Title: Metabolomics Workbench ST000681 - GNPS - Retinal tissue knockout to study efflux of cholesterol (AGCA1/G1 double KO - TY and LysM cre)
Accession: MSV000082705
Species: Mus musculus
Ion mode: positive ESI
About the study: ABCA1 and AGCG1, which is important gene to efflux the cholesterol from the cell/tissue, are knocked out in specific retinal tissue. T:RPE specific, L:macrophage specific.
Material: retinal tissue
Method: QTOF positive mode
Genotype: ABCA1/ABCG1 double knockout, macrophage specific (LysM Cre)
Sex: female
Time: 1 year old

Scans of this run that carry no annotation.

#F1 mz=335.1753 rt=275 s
| m/z | rel. int. |
|---|---|
| 271.203 | 999 |
| 149.027 | 555 |
| 243.178 | 473 |
| 57.074 | 458 |
| 223.052 | 396 |
| 215.168 | 334 |
| 59.063 | 175 |
| 279.116 | 127 |
| 69.072 | 126 |

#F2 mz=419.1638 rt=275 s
| m/z | rel. int. |
|---|---|
| 149.024 | 999 |
| 419.163 | 663 |
| 71.088 | 346 |
| 85.103 | 183 |
| 293.173 | 176 |
| 57.074 | 153 |
| 275.167 | 146 |
| 335.126 | 128 |
| 335.179 | 126 |
| 337.223 | 111 |
| 127.150 | 101 |
| 167.034 | 92 |
| 354.249 | 76 |
| 271.205 | 64 |
| 337.176 | 44 |
| 354.352 | 42 |
| 147.116 | 38 |
| 363.106 | 32 |
| 279.119 | 31 |

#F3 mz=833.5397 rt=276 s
| m/z | rel. int. |
|---|---|
| 722.428 | 999 |
| 621.306 | 339 |
| 833.543 | 109 |
| 509.186 | 83 |
| 565.252 | 40 |

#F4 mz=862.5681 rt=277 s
| m/z | rel. int. |
|---|---|
| 722.431 | 999 |
| 621.310 | 302 |
| 833.537 | 166 |
| 509.181 | 79 |
| 592.263 | 40 |
| 862.568 | 33 |
| 565.246 | 33 |

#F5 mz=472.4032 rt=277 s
| m/z | rel. int. |
|---|---|
| 297.275 | 999 |
| 234.985 | 888 |
| 405.396 | 583 |
| 235.209 | 444 |
| 156.138 | 362 |

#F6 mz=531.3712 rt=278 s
| m/z | rel. int. |
|---|---|
| 473.318 | 999 |
| 361.192 | 573 |
| 417.257 | 410 |
| 305.129 | 200 |
| 490.336 | 98 |
| 249.067 | 83 |
| 472.397 | 56 |
| 531.374 | 43 |
| 59.064 | 41 |
| 119.089 | 37 |
| 472.314 | 30 |

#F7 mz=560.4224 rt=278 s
| m/z | rel. int. |
|---|---|
| 473.315 | 999 |
| 361.190 | 475 |
| 417.256 | 298 |
| 305.131 | 154 |
| 531.383 | 130 |
| 531.355 | 89 |
| 560.417 | 74 |
| 249.068 | 62 |
| 490.334 | 56 |
| 531.470 | 47 |
| 525.381 | 42 |
| 472.405 | 37 |
| 472.456 | 35 |
| 531.281 | 31 |

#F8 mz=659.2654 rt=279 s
| m/z | rel. int. |
|---|---|
| 659.264 | 999 |
| 565.245 | 766 |
| 509.182 | 551 |
| 453.121 | 162 |
| 223.051 | 121 |
| 279.114 | 71 |
| 397.060 | 39 |
| 335.176 | 30 |
| 271.204 | 26 |
| 241.061 | 24 |

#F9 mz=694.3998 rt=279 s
| m/z | rel. int. |
|---|---|
| 694.397 | 999 |
| 659.265 | 838 |
| 579.532 | 352 |
| 565.247 | 193 |
| 509.181 | 132 |
| 74.098 | 131 |
| 453.120 | 34 |
| 621.309 | 34 |

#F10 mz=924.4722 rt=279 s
| m/z | rel. int. |
|---|---|
| 694.396 | 999 |
| 579.529 | 450 |
| 924.471 | 397 |
| 659.265 | 378 |
| 565.245 | 78 |
| 837.440 | 77 |
| 509.188 | 56 |
| 621.316 | 33 |
| 647.504 | 31 |
| 694.524 | 31 |

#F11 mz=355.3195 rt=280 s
| m/z | rel. int. |
|---|---|
| 337.321 | 999 |
| 338.338 | 784 |
| 338.362 | 572 |
| 57.072 | 176 |
| 321.316 | 167 |
| 176.141 | 124 |
| 85.105 | 115 |
| 57.079 | 106 |
| 71.093 | 105 |
| 125.096 | 104 |
| 114.094 | 100 |
| 249.262 | 98 |
| 69.079 | 77 |
| 123.114 | 69 |
| 69.072 | 65 |
| 355.322 | 59 |
| 83.085 | 57 |
| 121.110 | 51 |
| 59.048 | 48 |
| 59.056 | 48 |
| 142.124 | 37 |
| 128.107 | 35 |

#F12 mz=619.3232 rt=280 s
| m/z | rel. int. |
|---|---|
| 509.185 | 999 |
| 223.053 | 273 |
| 453.122 | 203 |
| 397.065 | 59 |
| 279.117 | 46 |
| 241.062 | 46 |

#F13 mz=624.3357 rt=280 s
| m/z | rel. int. |
|---|---|
| 509.186 | 999 |
| 512.195 | 479 |
| 568.257 | 428 |
| 511.191 | 330 |
| 453.123 | 203 |
| 223.053 | 187 |
| 567.254 | 140 |
| 456.132 | 106 |
| 455.128 | 103 |
| 337.184 | 70 |
| 281.121 | 64 |
| 224.057 | 64 |
| 279.115 | 64 |
| 336.182 | 63 |
| 280.118 | 62 |
| 510.187 | 58 |
| 272.209 | 53 |
| 338.187 | 44 |
| 397.059 | 44 |
| 225.058 | 41 |
| 273.211 | 40 |
| 241.063 | 37 |

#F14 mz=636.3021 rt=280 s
| m/z | rel. int. |
|---|---|
| 624.322 | 999 |
| 512.194 | 262 |
| 509.187 | 196 |
| 568.259 | 154 |
| 511.194 | 147 |
| 456.130 | 57 |
| 455.130 | 52 |
| 453.123 | 50 |
| 223.053 | 46 |
| 510.190 | 39 |
| 280.117 | 38 |
| 224.056 | 36 |
| 225.059 | 31 |
| 454.129 | 31 |

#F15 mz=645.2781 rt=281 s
| m/z | rel. int. |
|---|---|
| 624.317 | 999 |
| 512.196 | 184 |
| 509.185 | 171 |
| 568.257 | 142 |
| 511.192 | 110 |
| 455.128 | 61 |
| 456.130 | 56 |
| 567.252 | 34 |
| 453.131 | 30 |

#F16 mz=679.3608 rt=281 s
| m/z | rel. int. |
|---|---|
| 679.363 | 999 |
| 59.064 | 112 |
| 645.301 | 103 |
| 624.321 | 52 |
| 677.199 | 19 |
| 621.307 | 18 |
| 509.187 | 11 |
| 512.192 | 8 |
| 568.257 | 7 |
| 511.193 | 6 |

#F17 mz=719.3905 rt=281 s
| m/z | rel. int. |
|---|---|
| 695.501 | 999 |
| 679.362 | 861 |
| 695.401 | 179 |
| 580.537 | 79 |
| 691.367 | 41 |
| 719.387 | 40 |

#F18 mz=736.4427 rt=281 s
| m/z | rel. int. |
|---|---|
| 695.497 | 999 |
| 679.359 | 833 |
| 719.276 | 475 |
| 116.144 | 210 |
| 736.440 | 158 |
| 695.398 | 140 |
| 580.534 | 66 |
| 719.384 | 62 |

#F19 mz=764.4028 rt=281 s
| m/z | rel. int. |
|---|---|
| 695.503 | 999 |
| 679.362 | 826 |
| 621.310 | 671 |
| 719.276 | 421 |
| 736.441 | 302 |
| 143.155 | 230 |
| 695.399 | 213 |
| 663.324 | 197 |
| 509.184 | 156 |
| 565.246 | 137 |
| 143.118 | 84 |
| 144.138 | 81 |
| 144.112 | 78 |
| 737.297 | 76 |
| 580.540 | 75 |
| 579.532 | 59 |
| 144.157 | 56 |
| 335.180 | 40 |
| 691.367 | 39 |
| 279.113 | 32 |

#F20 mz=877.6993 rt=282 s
| m/z | rel. int. |
|---|---|
| 621.311 | 999 |
| 695.503 | 832 |
| 651.540 | 612 |
| 679.365 | 606 |
| 836.553 | 579 |
| 509.189 | 405 |
| 719.278 | 328 |
| 736.449 | 296 |
| 565.248 | 230 |
| 337.275 | 196 |
| 361.278 | 171 |
| 764.446 | 158 |
| 663.317 | 148 |
| 695.401 | 141 |
| 764.398 | 133 |
| 579.532 | 111 |
| 385.273 | 99 |
| 565.268 | 86 |
| 335.185 | 59 |
| 663.347 | 57 |
| 801.512 | 55 |
| 580.546 | 52 |

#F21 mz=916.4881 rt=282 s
| m/z | rel. int. |
|---|---|
| 621.311 | 999 |
| 638.334 | 328 |
| 695.506 | 156 |
| 509.182 | 117 |
| 836.548 | 115 |
| 679.369 | 109 |
| 565.248 | 108 |
| 651.538 | 106 |
| 719.274 | 70 |
| 736.433 | 58 |
| 764.417 | 43 |
| 663.327 | 37 |
| 695.400 | 35 |

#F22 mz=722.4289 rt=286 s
| m/z | rel. int. |
|---|---|
| 722.429 | 999 |
| 621.312 | 336 |
| 509.187 | 179 |
| 102.130 | 156 |
| 453.123 | 86 |
| 565.248 | 67 |
| 279.116 | 32 |
| 223.054 | 31 |
| 335.178 | 24 |
| 397.060 | 22 |
| 271.207 | 21 |
| 433.157 | 18 |

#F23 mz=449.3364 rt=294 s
| m/z | rel. int. |
|---|---|
| 59.063 | 999 |
| 413.266 | 899 |
| 149.023 | 432 |
| 419.317 | 311 |
| 449.337 | 298 |
| 301.142 | 174 |
| 275.166 | 102 |
| 293.179 | 37 |
| 366.358 | 35 |

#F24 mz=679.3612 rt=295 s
| m/z | rel. int. |
|---|---|
| 679.364 | 999 |
| 643.294 | 355 |
| 59.064 | 110 |
| 625.408 | 46 |
| 626.416 | 27 |
| 458.423 | 26 |
| 642.439 | 23 |

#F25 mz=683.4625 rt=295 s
| m/z | rel. int. |
|---|---|
| 679.364 | 999 |
| 683.463 | 201 |
| 643.286 | 174 |

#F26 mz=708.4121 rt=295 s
| m/z | rel. int. |
|---|---|
| 708.415 | 999 |
| 679.363 | 587 |
| 88.113 | 213 |
| 683.466 | 208 |
| 643.293 | 83 |

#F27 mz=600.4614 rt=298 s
| m/z | rel. int. |
|---|---|
| 600.460 | 999 |
| 442.309 | 984 |
| 425.313 | 413 |
| 415.258 | 127 |
| 419.316 | 70 |
| 436.339 | 51 |
| 442.386 | 50 |
| 453.358 | 45 |
| 133.088 | 44 |
| 407.256 | 43 |
| 233.175 | 42 |
| 327.183 | 35 |
| 327.294 | 35 |
| 175.133 | 31 |
| 393.384 | 31 |
| 407.395 | 31 |

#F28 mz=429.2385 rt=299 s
| m/z | rel. int. |
|---|---|
| 354.374 | 999 |
| 149.024 | 370 |
| 150.027 | 316 |
| 151.029 | 207 |
| 393.299 | 189 |
| 429.244 | 142 |
| 384.337 | 136 |
| 284.294 | 107 |
| 367.270 | 78 |
| 168.038 | 68 |
| 167.033 | 54 |
| 382.298 | 47 |
| 165.092 | 40 |
| 382.256 | 36 |
| 281.165 | 36 |
| 393.345 | 32 |

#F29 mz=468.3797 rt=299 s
| m/z | rel. int. |
|---|---|
| 354.372 | 999 |
| 429.243 | 274 |
| 393.298 | 249 |
| 149.024 | 195 |
| 150.026 | 149 |
| 284.295 | 143 |
| 283.179 | 138 |
| 384.338 | 122 |
| 281.166 | 114 |
| 151.029 | 105 |
| 367.271 | 95 |
| 331.317 | 88 |
| 429.322 | 82 |
| 429.384 | 79 |
| 433.418 | 61 |
| 393.374 | 61 |
| 165.093 | 58 |
| 451.366 | 54 |
| 133.085 | 51 |
| 393.215 | 50 |
| 393.341 | 50 |
| 384.294 | 43 |

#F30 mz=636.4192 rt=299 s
| m/z | rel. int. |
|---|---|
| 354.373 | 999 |
| 636.424 | 741 |
| 619.293 | 677 |
| 522.414 | 469 |
| 429.241 | 372 |
| 393.293 | 221 |
| 252.122 | 182 |
| 88.114 | 155 |
| 563.236 | 152 |
| 191.108 | 147 |
| 468.394 | 137 |
| 283.176 | 130 |
| 206.116 | 94 |
| 539.433 | 93 |
| 539.460 | 91 |
| 284.298 | 90 |
| 149.095 | 82 |
| 429.311 | 81 |
| 468.371 | 74 |
| 331.316 | 69 |
| 208.131 | 67 |
| 367.281 | 57 |
